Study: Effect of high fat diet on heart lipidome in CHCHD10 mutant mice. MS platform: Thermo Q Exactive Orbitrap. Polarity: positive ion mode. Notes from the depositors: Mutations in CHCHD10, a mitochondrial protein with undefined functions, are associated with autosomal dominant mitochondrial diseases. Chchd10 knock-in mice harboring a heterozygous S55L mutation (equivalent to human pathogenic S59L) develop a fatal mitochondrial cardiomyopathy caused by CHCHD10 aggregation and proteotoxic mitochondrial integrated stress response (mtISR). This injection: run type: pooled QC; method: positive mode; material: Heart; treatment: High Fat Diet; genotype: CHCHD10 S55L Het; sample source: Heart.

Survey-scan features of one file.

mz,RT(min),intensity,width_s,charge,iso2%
268.1624,1.88,1.1e6,6,-,-
300.0836,1.88,6.5e5,10,-,-
613.1589,1.88,4.1e5,6,-,-
387.0092,1.90,3.2e6,13,1,-
370.0514,1.90,2.8e6,7,1,-
371.0355,1.90,2.4e6,10,1,-
265.1111,1.90,2.3e6,9,-,-
262.1278,1.90,2.1e6,14,1,-
330.0721,1.90,2.0e6,10,-,-
408.9912,1.90,1.8e6,6,-,-
393.0172,1.90,7.3e5,7,-,-
336.2234,1.90,5.8e5,6,-,-
332.1629,1.90,4.6e5,7,-,-
290.9635,1.90,3.9e5,8,-,-
283.0183,1.90,3.5e5,11,-,-
386.0253,1.93,2.4e6,10,1,-
449.1164,1.93,1.6e6,8,-,-
408.0073,1.93,1.5e6,6,-,-
368.0281,1.93,1.2e6,7,-,-
274.8726,1.93,1.1e6,6,-,-
424.9650,1.93,9.7e5,7,-,-
423.9812,1.93,9.1e5,7,-,-
265.2114,1.93,8.9e5,7,-,-
264.8438,1.93,8.6e5,4,-,-
286.1045,1.93,7.5e5,6,-,-
323.2169,1.93,7.4e5,6,-,-
307.2221,1.93,6.3e5,6,-,-
390.0099,1.93,6.2e5,6,-,-
401.1133,1.93,5.9e5,11,-,-
352.0541,1.93,5.6e5,6,-,-
397.0589,1.93,5.4e5,10,-,-
459.0356,1.93,5.3e5,7,-,-
365.1046,1.93,4.6e5,8,-,-
320.9741,1.93,3.9e5,7,-,-
267.1099,1.95,2.6e6,8,1,-
354.9841,1.95,2.3e6,6,-,-
332.2534,1.95,2.2e6,8,1,-
346.0462,1.95,2.2e6,10,-,-
422.8617,1.95,1.4e6,6,-,-
269.9204,1.95,1.3e6,7,-,-
